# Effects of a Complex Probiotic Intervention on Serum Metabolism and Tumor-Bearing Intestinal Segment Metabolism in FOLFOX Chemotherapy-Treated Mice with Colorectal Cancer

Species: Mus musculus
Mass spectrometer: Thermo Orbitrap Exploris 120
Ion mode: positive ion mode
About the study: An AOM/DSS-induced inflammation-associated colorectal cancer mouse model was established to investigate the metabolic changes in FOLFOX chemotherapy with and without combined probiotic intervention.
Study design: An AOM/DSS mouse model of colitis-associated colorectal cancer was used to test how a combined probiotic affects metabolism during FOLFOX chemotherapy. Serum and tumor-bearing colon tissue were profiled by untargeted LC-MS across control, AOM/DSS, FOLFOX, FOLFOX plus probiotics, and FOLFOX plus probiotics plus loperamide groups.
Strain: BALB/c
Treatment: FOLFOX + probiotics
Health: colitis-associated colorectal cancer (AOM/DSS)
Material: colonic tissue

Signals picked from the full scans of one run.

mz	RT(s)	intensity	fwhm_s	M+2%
530.287	83	8.0e5	7	-
815.634	83	6.9e5	21	-
498.288	83	5.9e5	3	-
538.280	83	5.0e5	5	-
561.356	83	4.4e5	4	-
554.286	83	3.8e5	7	-
790.575	83	3.4e5	9	-
797.626	83	3.3e5	12	-
341.243	83	3.2e5	5	-
899.657	83	2.4e5	6	-
416.300	83	2.3e5	8	-
516.298	84	9.4e5	5	-
258.144	84	8.0e5	8	-
128.143	84	6.1e5	7	-
478.389	84	5.8e5	9	-
343.295	84	5.0e5	7	-
554.256	84	4.0e5	3	-
775.602	84	3.9e5	29	-
464.282	84	2.0e5	4	-
330.111	84	2.4e5	3	-
514.283	84	2.3e5	6	-
476.373	85	2.2e6	9	-
226.082	85	1.9e6	6	-
835.603	85	1.5e6	17	-
531.310	85	9.6e5	4	-
769.593	85	5.6e5	17	-
291.049	85	5.0e5	5	-
563.265	85	4.2e5	7	-
362.120	85	3.1e5	6	-
818.604	85	2.6e5	9	-
475.360	85	2.1e5	10	-
786.695	85	1.9e5	7	-
472.342	86	1.7e6	9	-
457.408	86	1.1e6	9	-
748.619	86	8.6e5	22	-
538.350	86	3.6e5	10	-
253.093	86	3.6e5	4	-
508.302	86	3.6e5	8	-
275.075	86	3.3e5	5	-
162.058	86	2.5e5	3	-
701.527	86	4.1e5	18	-
127.123	86	3.1e5	11	-
257.124	86	3.0e5	8	-
775.544	87	9.4e5	23	-
848.556	87	5.7e5	18	-
826.566	87	5.2e5	20	-
773.624	87	4.3e5	15	-
99.055	87	4.1e5	24	-
820.524	87	4.0e5	13	-
337.085	87	3.8e5	5	-
622.407	87	3.7e5	15	-
88.076	87	3.3e5	32	-
235.107	87	3.0e5	13	-
830.566	87	2.7e5	17	-
739.546	87	2.6e5	15	-
84.510	88	2.2e6	22	-
790.621	88	1.7e6	26	-
766.535	88	1.5e6	24	-
778.573	88	1.4e6	24	-
87.401	88	1.3e6	9	-
832.583	88	1.0e6	17	-
824.555	88	9.1e5	20	-
780.550	88	7.8e5	17	-
440.373	88	7.4e5	12	-
442.389	88	7.4e5	11	-
474.358	88	6.6e5	11	-
289.150	88	6.6e5	5	-
730.573	88	6.4e5	15	-
87.512	88	6.2e5	13	-
743.578	88	5.7e5	15	-
317.189	88	5.3e5	4	-
805.550	88	4.9e5	15	-
781.592	88	4.7e5	16	-
334.100	88	4.6e5	4	-
84.397	88	4.4e5	21	-
800.613	88	4.2e5	19	-
156.040	88	4.1e5	3	-
797.528	88	4.0e5	16	-
730.536	88	3.9e5	15	-
822.539	88	3.3e5	17	-
269.095	88	2.7e5	5	-
540.446	88	2.6e5	71	-
734.655	88	2.3e5	11	-
771.513	88	2.3e5	21	-
772.582	88	8.7e5	21	-
755.574	88	4.5e5	18	-
365.134	88	3.9e5	11	-
129.102	88	2.3e5	26	-
822.637	88	2.0e5	21	-
450.356	89	2.4e6	10	-
470.326	89	1.6e6	9	-
772.621	89	1.0e6	21	-
799.543	89	6.3e5	20	-
802.562	89	2.9e5	18	-
827.569	89	2.3e5	21	-
426.388	89	2.3e5	6	-
788.516	89	2.2e5	18	-
824.654	89	2.1e5	20	-
700.569	89	1.9e5	17	-
773.529	90	6.8e5	23	-
781.551	90	6.2e5	26	-
804.550	90	4.2e5	16	-
798.593	90	3.8e5	22	-
903.577	90	2.5e5	22	-
864.645	90	2.0e5	22	-
162.066	90	6.3e5	22	-
770.509	90	4.6e5	24	-
849.559	90	2.9e5	20	-
760.492	90	2.7e5	9	-
126.102	90	2.7e5	28	-
161.071	90	2.3e5	22	-
432.383	90	2.2e5	6	-
830.509	90	1.9e5	21	-
764.522	91	1.9e6	23	-
756.551	91	1.8e6	23	-
718.574	91	1.7e6	19	-
798.539	91	1.5e6	21	-
745.593	91	1.4e6	19	-
720.552	91	1.3e6	27	-
790.539	91	1.2e6	21	-
774.598	91	9.1e5	24	-
84.621	91	9.0e5	23	-
796.524	91	7.3e5	19	-
717.525	91	5.4e5	25	-
806.509	91	4.7e5	20	-
786.501	91	2.9e5	19	-
83.170	91	2.0e5	25	-
749.621	91	1.9e5	22	-
776.558	92	2.7e6	25	-
726.538	92	2.2e6	19	-
751.544	92	2.2e6	23	-
774.541	92	2.2e6	23	-
706.538	92	2.0e6	23	12
796.583	92	1.7e6	26	-
740.522	92	1.7e6	26	-
814.630	92	1.6e6	21	-
728.557	92	1.5e6	27	-
780.589	92	1.3e6	25	-
87.401	92	1.3e6	13	-
164.056	92	9.0e5	7	-
703.544	92	8.9e5	15	-
738.543	92	5.9e5	25	-
779.574	92	5.8e5	21	-
87.624	92	5.3e5	25	-
80.503	92	4.1e5	24	-
791.622	92	3.7e5	24	-
82.957	92	3.1e5	23	-
388.226	92	2.5e5	3	-
87.736	92	2.4e5	24	-
841.646	92	2.3e5	23	-
824.612	92	2.2e5	21	-
113.046	92	2.1e5	18	-
412.341	92	6.0e5	9	-
90.186	93	1.1e6	4	-
533.325	94	1.6e6	5	-
446.326	94	1.4e6	9	-
265.154	94	1.1e6	5	-
480.277	94	7.5e5	4	-
271.092	94	6.9e5	5	-
516.299	94	6.3e5	5	-
376.189	94	4.1e5	5	-
421.247	94	3.7e5	5	-
538.280	94	2.6e5	5	-
842.662	94	2.6e5	23	-
803.604	94	2.3e5	7	-
401.380	94	2.2e5	5	-
584.473	94	2.2e5	27	-
608.392	94	2.1e5	14	-
81.619	94	2.0e6	31	-
807.636	94	2.0e6	9	-
141.999	94	1.3e6	4	-
422.326	94	1.1e6	8	-
700.527	94	1.1e6	27	-
263.142	94	1.0e6	7	-
538.518	94	7.0e5	23	-
760.548	94	6.0e5	5	-
816.642	94	4.6e5	26	-
749.585	94	4.2e5	26	-
85.395	94	3.9e5	25	-
773.584	94	3.9e5	24	-
774.637	94	3.0e5	27	-
97.039	94	2.8e5	31	-
807.513	94	2.7e5	19	-
814.534	94	2.6e5	17	-
786.480	94	2.6e5	20	-
83.618	94	2.3e5	23	-
81.842	94	1.9e5	23	-
356.261	94	1.9e5	4	-
746.566	95	2.2e6	27	-
805.622	95	8.5e5	10	-
196.083	95	3.4e5	6	-
85.029	95	2.4e5	11	-
720.590	96	2.4e6	29	-
833.650	96	1.1e6	8	-
336.101	96	1.1e6	4	-
594.375	96	4.6e5	13	-
852.642	96	4.1e5	12	-
244.190	96	3.4e5	6	-
745.556	96	1.9e6	26	-
90.410	96	1.5e6	11	-
718.537	96	1.4e6	26	-
772.524	96	1.4e6	24	-
716.522	96	1.2e6	26	-
225.090	96	9.8e5	4	-
81.731	96	8.3e5	32	-
182.048	96	5.3e5	5	-
219.076	96	3.7e5	7	-
734.482	96	2.9e5	15	-
318.181	96	2.8e5	5	-
304.075	96	2.7e5	9	-
357.347	96	2.7e5	6	-
831.635	96	2.6e5	7	-
180.088	97	1.3e6	5	-
760.677	97	2.0e5	7	-
90.186	98	1.8e6	7	-
816.696	98	1.3e6	12	-
835.664	98	1.1e6	9	24
849.623	98	9.6e5	7	-
90.297	98	8.9e5	8	-
851.637	98	8.6e5	9	-
797.658	98	5.1e5	7	-
773.654	98	3.2e5	8	-
440.337	98	3.2e5	7	-
384.310	98	3.0e5	8	-
802.685	98	3.0e5	11	-
303.173	98	1.9e5	3	-
707.593	98	2.4e6	13	-
386.326	98	2.2e6	6	-
799.668	98	2.1e6	10	-
81.290	98	1.6e6	3	-
788.668	98	1.5e6	11	-
293.059	98	1.4e6	13	-
78.175	98	1.1e6	3	-
464.386	98	1.0e6	7	-
747.570	98	9.7e5	27	-
797.586	98	8.8e5	26	-
834.653	98	6.7e5	9	-
781.625	98	6.5e5	7	-
764.604	98	6.4e5	34	-
394.295	98	6.2e5	7	-
795.568	98	5.4e5	22	-
227.114	98	4.5e5	6	-
78.511	98	3.7e5	7	-
335.127	98	3.7e5	5	-
87.295	98	3.0e5	8	-
88.050	98	2.8e5	21	-
89.962	98	2.7e5	7	-
380.184	98	2.1e5	4	-
580.360	98	2.1e5	13	-
330.246	98	2.1e5	4	-
275.048	98	2.0e5	5	-
125.107	98	1.9e5	21	-
396.311	99	1.2e6	6	-
87.071	99	2.4e5	6	-
431.274	99	2.1e5	5	-
258.160	99	1.9e5	5	-
771.642	100	3.5e5	7	-
482.404	100	2.9e5	21	-
84.405	100	2.5e5	9	-
89.115	100	2.1e5	11	-
392.279	100	1.6e6	6	-
81.066	100	1.4e6	4	-
358.295	100	8.4e5	7	-
118.032	100	7.7e5	44	-
755.610	100	7.2e5	7	-
771.568	100	6.9e5	27	-
527.379	100	5.3e5	4	-
126.066	100	4.3e5	11	-
84.181	100	3.8e5	7	-
336.070	100	3.1e5	4	-
415.291	100	2.3e5	5	-
77.951	101	1.6e6	3	-
745.625	101	1.1e6	8	-
259.103	101	7.7e5	5	-
242.113	101	2.8e5	4	-
115.086	101	2.4e5	11	-
438.321	101	2.3e5	4	-
78.398	102	2.3e6	3	-
727.571	102	2.1e6	9	-
743.608	102	1.0e6	6	-
753.593	102	7.5e5	6	-
436.355	102	5.4e5	5	-
329.315	102	4.7e5	6	-
434.339	102	3.2e5	5	-
730.063	102	2.7e5	5	-
139.988	102	2.6e5	24	-
111.091	102	2.3e5	25	-
755.538	102	2.2e5	22	-
81.290	102	2.9e6	5	-
81.066	102	1.7e6	3	-
264.107	102	1.2e6	10	-
81.401	102	1.2e6	7	-
302.214	102	1.1e6	5	-
81.178	102	7.2e5	6	-
158.012	102	5.9e5	29	-
79.733	102	3.2e5	6	-
81.513	102	2.2e5	6	-
184.003	102	2.2e5	23	-
194.117	102	2.2e5	4	-
181.028	103	2.9e6	29	-
715.575	103	1.5e6	7	-
767.540	103	9.9e5	22	-
329.149	103	9.3e5	4	-
368.279	103	8.9e5	8	-
761.635	103	7.8e5	11	-
748.580	103	7.4e5	35	-
124.024	103	5.1e5	34	-
383.789	103	4.5e5	6	-
414.321	103	2.4e5	6	-
222.055	103	2.2e5	16	-
714.561	104	1.1e6	5	-
722.547	104	9.4e5	6	-
726.057	104	4.7e5	4	-
152.056	104	4.2e5	5	-
1084.822	104	4.0e5	3	-
384.290	104	3.8e5	5	-
356.279	104	3.6e5	7	-
371.264	104	3.3e5	5	-
80.729	104	2.8e5	5	-
1079.858	104	2.3e5	5	-
78.398	104	2.9e6	5	-
704.512	104	2.4e6	7	-
723.543	104	1.7e6	6	-
201.087	104	1.4e6	6	-
410.290	104	7.3e5	5	-
199.999	104	7.3e5	20	-
1065.847	104	7.0e5	5	-
166.051	104	7.0e5	7	-
80.618	104	6.7e5	7	-
175.895	104	5.5e5	7	-
391.777	104	5.0e5	6	-
232.173	104	4.9e5	7	-
82.393	104	4.5e5	7	-
716.061	104	4.0e5	5	-
520.376	104	3.7e5	6	-
304.165	104	3.4e5	3	-
176.018	104	3.4e5	5	-
801.544	104	3.3e5	5	-
82.504	104	2.3e5	4	-
792.626	104	2.3e5	15	-
183.068	104	2.1e5	6	-
703.073	104	2.0e5	3	-
508.376	105	2.3e6	5	-
570.354	105	2.0e6	6	-
739.512	105	1.4e6	5	-
199.001	105	1.2e6	30	-
87.044	105	1.1e6	5	-
112.050	105	9.3e5	11	-
300.199	105	5.2e5	4	-
76.730	105	2.7e5	5	-
176.146	105	2.3e5	6	-
408.323	105	2.2e5	4	-
165.046	105	2.1e5	5	-
147.091	106	1.0e6	4	-
76.618	106	7.8e5	5	-
142.035	106	7.8e5	23	-
590.319	106	4.0e5	5	-
606.294	106	3.7e5	4	-
711.543	106	3.5e5	5	-
182.032	106	2.6e5	19	-
494.360	106	1.9e6	5	-
148.075	106	1.8e6	4	-
566.322	106	1.4e6	5	-
582.294	106	1.3e6	5	-
492.345	106	9.6e5	5	-
148.042	106	6.6e5	6	-
75.061	106	3.5e5	5	-
337.237	106	3.0e5	3	-
206.077	106	3.0e5	14	-
924.559	106	2.7e5	3	-
608.464	107	2.4e6	5	-
140.002	107	2.3e6	30	-
490.329	107	1.1e6	5	-
183.061	107	8.5e5	30	-
167.048	107	7.2e5	26	-
518.300	107	6.3e5	5	-
673.529	107	5.0e5	5	-
104.992	107	4.6e5	24	-
81.045	107	2.1e5	5	-
504.344	108	2.3e6	4	-
606.449	108	2.2e6	4	-
530.324	108	2.0e6	4	-
488.311	108	1.2e6	4	-
328.248	108	9.7e5	7	-
502.326	108	9.5e5	5	-
831.692	108	8.9e5	7	-
528.308	108	8.6e5	5	-
342.263	108	8.6e5	5	-
594.450	108	4.3e5	5	-
90.055	108	4.3e5	77	-
504.284	108	4.2e5	3	-
987.673	108	3.2e5	4	-
561.314	108	3.0e5	3	-
661.527	108	2.9e5	3	-
548.275	108	2.8e5	3	-
887.563	108	2.0e6	5	17
909.544	108	1.6e6	6	-
542.321	108	1.6e6	5	-
309.090	108	1.3e6	6	-
486.295	108	1.2e6	5	-
